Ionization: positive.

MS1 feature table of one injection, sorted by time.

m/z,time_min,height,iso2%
927.236,16.13,2.0e1,-
608.598,16.14,6.9e1,-
588.538,16.14,4.7e1,-
674.643,16.14,4.4e1,-
678.661,16.14,3.3e1,-
730.690,16.14,1.8e1,-
581.567,16.15,4.8e1,-
576.543,16.15,4.7e1,-
647.617,16.15,4.5e1,-
672.631,16.15,3.4e1,-
525.509,16.15,2.9e1,-
182.960,16.15,2.2e1,-
102.127,16.15,2.1e1,-
717.661,16.15,2.0e1,-
570.474,16.15,2.0e1,-
484.475,16.15,1.8e1,-
590.545,16.16,6.3e1,-
582.585,16.16,6.0e1,-
617.415,16.16,5.1e1,-
593.568,16.16,4.3e1,-
591.550,16.16,4.2e1,-
690.677,16.16,4.2e1,-
522.489,16.16,3.8e1,-
631.567,16.17,4.0e1,-
553.551,16.17,3.5e1,-
642.580,16.17,2.8e1,-
693.707,16.17,2.5e1,-
615.407,16.17,2.5e1,-
558.495,16.17,2.4e1,-
627.539,16.17,2.3e1,-
688.675,16.18,3.0e1,-
575.521,16.18,3.0e1,-
633.411,16.18,2.9e1,-
535.484,16.18,2.3e1,-
186.979,16.18,1.9e1,-
649.439,16.18,1.7e1,-
606.583,16.19,7.3e1,-
607.587,16.19,5.5e1,-
579.551,16.19,4.6e1,-
498.493,16.19,2.9e1,-
537.522,16.19,2.4e1,-
140.996,16.19,2.3e1,-
622.618,16.19,6.8e1,-
524.507,16.19,5.2e1,-
708.490,16.19,2.1e1,-
592.576,16.20,7.5e1,-
552.544,16.20,7.3e1,-
608.592,16.20,6.9e1,-
554.554,16.20,6.0e1,-
676.659,16.20,4.2e1,-
526.516,16.20,3.6e1,-
617.578,16.20,3.5e1,-
547.482,16.20,2.4e1,-
482.461,16.20,1.9e1,-
470.458,16.20,1.6e1,-
384.351,16.20,1.6e1,-
600.406,16.21,4.8e1,-
671.627,16.21,4.5e1,-
664.668,16.21,4.2e1,-
676.667,16.21,4.1e1,-
510.485,16.21,4.0e1,-
645.596,16.21,3.9e1,-
665.654,16.21,3.4e1,-
637.630,16.21,3.3e1,-
113.016,16.21,1.6e1,-
406.323,16.22,5.8e1,-
672.643,16.22,3.6e1,-
659.602,16.22,2.7e1,-
702.679,16.22,2.2e1,-
290.207,16.23,8.0e1,-
268.226,16.23,7.7e1,-
568.575,16.23,6.3e1,-
634.614,16.23,6.0e1,-
599.403,16.23,5.2e1,-
609.598,16.23,4.5e1,-
301.287,16.23,4.2e1,-
250.180,16.23,4.1e1,-
534.485,16.23,3.8e1,-
603.551,16.23,3.7e1,-
512.511,16.23,3.2e1,-
182.962,16.23,3.0e1,-
413.269,16.23,2.8e1,-
704.702,16.23,2.6e1,-
547.475,16.23,2.3e1,-
506.480,16.23,2.2e1,-
443.311,16.23,1.6e1,-
391.292,16.23,1.6e1,-
553.541,16.24,3.4e1,-
560.496,16.24,3.0e1,-
561.497,16.24,2.4e1,-
112.087,16.24,1.9e1,-
648.631,16.24,6.0e1,-
610.611,16.24,4.9e1,-
629.577,16.24,3.2e1,-
539.525,16.24,3.1e1,-
520.469,16.24,2.7e1,-
612.631,16.24,2.5e1,-
654.682,16.24,1.9e1,-
618.583,16.25,5.9e1,-
646.606,16.25,5.4e1,-
660.618,16.25,4.6e1,-
557.441,16.25,1.9e1,-
582.574,16.26,6.4e1,-
646.613,16.26,5.5e1,-
562.527,16.26,4.7e1,-
638.648,16.26,4.4e1,-
567.565,16.26,4.1e1,-
100.506,16.26,4.0e1,-
670.617,16.26,3.2e1,-
141.982,16.26,2.0e1,-
607.586,16.27,5.6e1,-
595.579,16.27,5.4e1,-
617.561,16.27,4.3e1,-
182.187,16.27,4.0e1,-
647.617,16.27,3.9e1,-
589.525,16.27,3.4e1,-
628.571,16.27,3.4e1,-
563.516,16.27,3.0e1,-
684.625,16.27,3.0e1,-
583.589,16.27,2.5e1,-
528.424,16.27,2.3e1,-
399.302,16.27,2.2e1,-
523.489,16.27,2.0e1,-
619.573,16.28,5.2e1,-
624.633,16.28,4.6e1,-
535.487,16.28,2.2e1,-
538.524,16.29,5.9e1,-
554.556,16.29,5.9e1,-
624.621,16.29,5.7e1,-
593.572,16.29,5.5e1,-
635.609,16.29,3.6e1,-
537.498,16.29,3.4e1,-
691.663,16.29,2.7e1,-
634.136,16.30,6.1e1,-
674.633,16.30,4.2e1,-
600.542,16.30,3.5e1,-
577.552,16.30,2.8e1,-
625.615,16.30,2.4e1,-
594.573,16.30,6.9e1,-
634.615,16.30,6.0e1,-
579.552,16.30,4.7e1,-
588.533,16.30,4.3e1,-
524.512,16.30,4.1e1,-
551.517,16.30,4.1e1,-
649.625,16.30,3.1e1,-
480.443,16.30,1.7e1,-
566.550,16.31,6.9e1,-
596.595,16.31,5.8e1,-
650.637,16.31,5.4e1,-
664.659,16.31,4.8e1,-
577.541,16.31,4.2e1,-
532.477,16.31,3.1e1,-
313.231,16.31,2.5e1,-
494.461,16.31,2.2e1,-
580.570,16.32,8.2e1,-
650.648,16.32,4.7e1,-
510.484,16.32,4.4e1,-
628.561,16.32,3.8e1,-
708.713,16.32,2.6e1,-
655.555,16.32,2.2e1,-
732.707,16.32,2.2e1,-
687.653,16.32,2.1e1,-
568.567,16.33,6.0e1,-
604.568,16.33,5.9e1,-
591.545,16.33,5.4e1,-
563.522,16.33,3.4e1,-
547.487,16.33,2.7e1,-
413.263,16.33,2.2e1,-
541.538,16.33,1.6e1,-
562.519,16.34,5.6e1,-
623.602,16.34,5.3e1,-
660.636,16.34,4.6e1,-
399.313,16.34,2.6e1,-
611.508,16.34,1.8e1,-
663.651,16.35,3.1e1,-
570.459,16.35,2.9e1,-
607.578,16.35,4.3e1,-
319.292,16.35,3.6e1,-
587.510,16.35,3.2e1,-
701.570,16.35,2.4e1,-
591.558,16.36,4.8e1,-
629.262,16.36,2.8e1,-
100.507,16.36,2.5e1,-
598.612,16.36,2.2e1,-
500.502,16.36,2.1e1,-
217.103,16.37,3.4e1,-
688.641,16.37,3.3e1,-
559.484,16.37,2.9e1,-
655.569,16.37,2.2e1,-
380.332,16.37,1.9e1,-
497.474,16.37,1.8e1,-
621.597,16.38,4.8e1,-
565.536,16.38,4.5e1,-
637.615,16.38,3.6e1,-
143.962,16.38,3.0e1,-
698.636,16.38,2.8e1,-
925.637,16.38,2.3e1,-
339.340,16.38,2.0e1,-
496.476,16.39,3.1e1,-
551.529,16.39,3.1e1,-
